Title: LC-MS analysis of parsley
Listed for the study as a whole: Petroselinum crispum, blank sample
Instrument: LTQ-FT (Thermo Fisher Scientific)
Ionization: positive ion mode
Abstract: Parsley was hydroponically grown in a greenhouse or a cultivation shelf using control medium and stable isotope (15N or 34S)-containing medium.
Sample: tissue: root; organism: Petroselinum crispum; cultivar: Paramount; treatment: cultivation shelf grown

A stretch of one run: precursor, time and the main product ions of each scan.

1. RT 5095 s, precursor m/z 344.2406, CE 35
mz,intensity
162.074,11
172.032,13
186.048,31
188.088,10
193.147,11
200.018,18
205.111,30
243.103,41
244.172,16
245.143,19
272.246,12
284.216,100
285.207,26
326.306,30

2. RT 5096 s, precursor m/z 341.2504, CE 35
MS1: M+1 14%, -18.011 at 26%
mz,intensity
109.002,3
121.074,6
135.091,7
149.088,4
160.979,3
191.094,3
217.170,6
231.172,7
245.294,5
282.217,3
285.153,2
299.269,4
305.343,5
323.251,100

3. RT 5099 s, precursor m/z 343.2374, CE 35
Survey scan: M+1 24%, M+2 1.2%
mz,intensity
172.092,12
186.065,27
193.062,11
200.141,15
205.074,35
228.097,11
233.219,11
243.123,40
244.176,11
245.145,19
272.268,12
284.201,100
325.301,15
326.266,31

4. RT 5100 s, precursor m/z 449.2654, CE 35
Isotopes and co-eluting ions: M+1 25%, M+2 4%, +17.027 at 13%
mz,intensity
169.033,8
186.991,2
245.212,4
263.220,6
316.346,3
337.360,100
375.202,4
383.710,3
417.267,3
431.098,48
439.739,2

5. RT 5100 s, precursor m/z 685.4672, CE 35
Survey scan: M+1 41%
mz,intensity
341.038,21
342.120,24
355.323,19
356.379,19
429.022,55
430.064,100
485.384,18
487.241,21
493.395,48
503.267,74
555.312,19
556.505,19
667.111,43
667.917,42

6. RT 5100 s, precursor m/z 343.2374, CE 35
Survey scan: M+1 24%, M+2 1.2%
mz,intensity
162.147,22
186.101,16
187.076,22
205.080,23
206.067,28
243.175,23
244.161,34
245.196,18
284.258,20
285.250,100
286.313,36
326.386,14
327.320,34
328.359,25

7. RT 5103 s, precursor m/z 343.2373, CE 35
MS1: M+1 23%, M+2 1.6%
mz,intensity
172.077,12
186.083,28
193.137,12
200.144,14
205.044,33
219.138,10
227.953,9
233.138,12
243.139,41
244.159,10
245.113,16
272.253,12
284.191,100
326.257,28

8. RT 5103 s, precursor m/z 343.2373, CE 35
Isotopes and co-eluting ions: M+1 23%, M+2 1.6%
mz,intensity
172.020,17
186.042,31
192.995,16
200.131,18
205.058,36
206.169,14
243.105,40
244.143,24
245.118,25
272.242,13
284.241,100
285.199,44
326.302,29
327.318,16

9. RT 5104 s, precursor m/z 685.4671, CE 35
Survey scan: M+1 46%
mz,intensity
248.252,20
399.205,16
429.082,66
430.148,79
501.692,19
503.342,36
524.074,15
597.672,12
609.095,14
612.841,14
627.125,19
657.072,16
667.373,100
668.454,19

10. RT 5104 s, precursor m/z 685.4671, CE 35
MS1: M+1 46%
mz,intensity
341.194,47
342.253,40
343.149,29
430.190,50
431.056,100
493.533,91
494.482,84
514.963,53
524.857,45
537.220,31
591.221,32
611.249,31
668.018,60
668.779,40

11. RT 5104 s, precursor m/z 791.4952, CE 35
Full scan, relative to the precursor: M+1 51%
mz,intensity
522.924,38
531.317,75
549.490,61
591.480,65
631.110,40
632.283,36
643.659,38
677.799,72
719.615,56
755.375,65
759.655,59
772.991,91
773.668,100
774.611,89

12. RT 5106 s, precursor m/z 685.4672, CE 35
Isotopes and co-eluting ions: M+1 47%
mz,intensity
430.166,22
460.391,18
477.358,21
493.444,100
523.977,25
524.610,24
555.288,18
565.534,29
595.925,24
597.722,25
639.302,28
649.545,24
667.090,52
667.732,51
